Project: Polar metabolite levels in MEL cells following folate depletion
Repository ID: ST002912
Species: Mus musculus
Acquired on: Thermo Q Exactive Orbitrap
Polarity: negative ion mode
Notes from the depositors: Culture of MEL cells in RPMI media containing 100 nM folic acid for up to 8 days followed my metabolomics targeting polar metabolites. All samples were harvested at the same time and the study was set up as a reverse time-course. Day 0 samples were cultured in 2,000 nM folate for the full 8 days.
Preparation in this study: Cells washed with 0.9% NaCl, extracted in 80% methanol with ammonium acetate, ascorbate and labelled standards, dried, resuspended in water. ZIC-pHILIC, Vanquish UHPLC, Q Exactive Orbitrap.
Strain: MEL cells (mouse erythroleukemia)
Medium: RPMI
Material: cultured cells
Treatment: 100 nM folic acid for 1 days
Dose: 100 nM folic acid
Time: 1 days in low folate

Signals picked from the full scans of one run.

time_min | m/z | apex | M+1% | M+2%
2.43 | 156.952 | 2.4e4 | - | -
2.45 | 213.964 | 3.3e5 | - | -
2.45 | 199.008 | 2.3e5 | - | -
2.45 | 717.533 | 3.2e4 | - | -
2.45 | 225.162 | 3.2e4 | - | -
2.45 | 874.625 | 3.0e4 | - | -
2.45 | 471.263 | 2.6e4 | - | -
2.48 | 135.057 | 2.9e4 | - | -
2.48 | 184.098 | 2.3e4 | - | -
2.53 | 149.001 | 4.2e5 | - | -
2.53 | 151.040 | 2.4e5 | - | -
2.53 | 172.992 | 9.1e4 | - | -
2.53 | 213.150 | 2.6e4 | - | -
2.53 | 381.205 | 2.3e4 | - | -
2.55 | 137.025 | 1.8e5 | - | -
2.55 | 179.012 | 5.8e4 | - | -
2.55 | 187.062 | 5.1e4 | - | -
2.55 | 241.073 | 5.0e4 | - | -
2.55 | 168.031 | 3.6e4 | - | -
2.55 | 281.177 | 2.7e4 | - | -
2.58 | 138.020 | 9.2e4 | - | -
2.58 | 206.083 | 6.7e4 | - | -
2.58 | 172.098 | 6.1e4 | - | -
2.58 | 136.041 | 6.1e4 | - | -
2.58 | 454.319 | 5.9e4 | - | -
2.58 | 245.104 | 4.3e4 | - | -
2.58 | 247.065 | 3.0e4 | - | -
2.60 | 92.022 | 1.5e5 | - | -
2.60 | 180.034 | 8.2e4 | - | -
2.60 | 202.055 | 5.8e4 | - | -
2.60 | 164.036 | 4.3e4 | - | -
2.60 | 93.002 | 4.0e4 | - | -
2.60 | 125.900 | 3.0e4 | - | -
2.60 | 95.986 | 2.9e4 | - | -
2.60 | 180.016 | 2.9e4 | - | -
2.60 | 341.162 | 2.4e4 | - | -
2.60 | 332.282 | 2.3e4 | - | -
2.62 | 74.991 | 1.1e5 | - | -
2.62 | 355.066 | 4.2e4 | - | -
2.62 | 297.172 | 2.9e4 | - | -
2.62 | 200.943 | 2.9e4 | - | -
2.62 | 203.093 | 2.4e4 | - | -
2.62 | 242.149 | 2.4e4 | - | -
2.65 | 303.201 | 3.0e4 | - | -
2.65 | 78.967 | 2.6e4 | - | -
2.65 | 828.582 | 2.6e4 | - | -
2.67 | 131.072 | 1.8e5 | - | -
2.70 | 192.104 | 2.5e4 | - | -
2.72 | 220.066 | 1.1e5 | - | -
2.72 | 159.030 | 5.2e4 | - | -
2.75 | 371.061 | 3.7e5 | - | -
2.75 | 204.052 | 3.0e5 | 10 | -
2.75 | 227.141 | 7.0e4 | - | -
2.75 | 296.083 | 6.3e4 | - | -
2.75 | 213.150 | 3.4e4 | - | -
2.75 | 263.166 | 3.0e4 | - | -
2.75 | 183.067 | 2.5e4 | - | -
2.75 | 181.088 | 2.4e4 | - | -
2.75 | 228.994 | 2.4e4 | - | -
2.77 | 134.048 | 5.0e5 | 5 | -
2.77 | 181.992 | 2.0e5 | - | -
2.77 | 160.044 | 4.3e4 | - | -
2.77 | 457.249 | 3.8e4 | - | -
2.77 | 341.197 | 3.0e4 | - | -
2.77 | 129.067 | 2.8e4 | - | -
2.79 | 289.094 | 2.2e5 | 16 | -
2.79 | 211.062 | 6.0e4 | - | -
2.79 | 197.959 | 4.5e4 | - | -
2.79 | 141.056 | 2.7e4 | - | -
2.79 | 273.066 | 2.5e4 | - | -
2.79 | 201.023 | 2.5e4 | - | -
2.79 | 150.056 | 2.3e4 | - | -
2.82 | 72.009 | 1.1e5 | - | -
2.82 | 372.064 | 7.8e4 | - | -
2.82 | 192.067 | 6.4e4 | - | -
2.82 | 102.020 | 4.5e4 | - | -
2.82 | 267.048 | 4.4e4 | - | -
2.82 | 352.090 | 3.2e4 | - | -
2.82 | 116.983 | 2.8e4 | - | -
2.82 | 254.068 | 2.8e4 | - | -
2.82 | 894.593 | 2.2e4 | - | -
2.84 | 115.040 | 4.1e5 | 5 | -
2.84 | 84.009 | 3.1e5 | - | -
2.84 | 188.093 | 7.1e4 | - | -
2.84 | 206.013 | 5.7e4 | - | -
2.84 | 229.072 | 5.2e4 | - | -
2.84 | 99.020 | 3.6e4 | - | -
2.84 | 200.174 | 2.5e4 | - | -
2.87 | 232.925 | 3.8e5 | - | -
2.87 | 171.067 | 2.4e5 | - | -
2.87 | 154.948 | 1.4e5 | - | -
2.87 | 194.940 | 9.7e4 | - | -
2.87 | 233.104 | 8.9e4 | - | -
2.87 | 173.958 | 8.7e4 | - | -
2.87 | 107.037 | 6.5e4 | - | -
2.87 | 174.955 | 6.2e4 | - | -
2.87 | 255.088 | 4.3e4 | - | -
2.87 | 192.043 | 4.3e4 | - | -
2.87 | 240.029 | 3.1e4 | - | -
2.87 | 185.046 | 3.1e4 | - | -
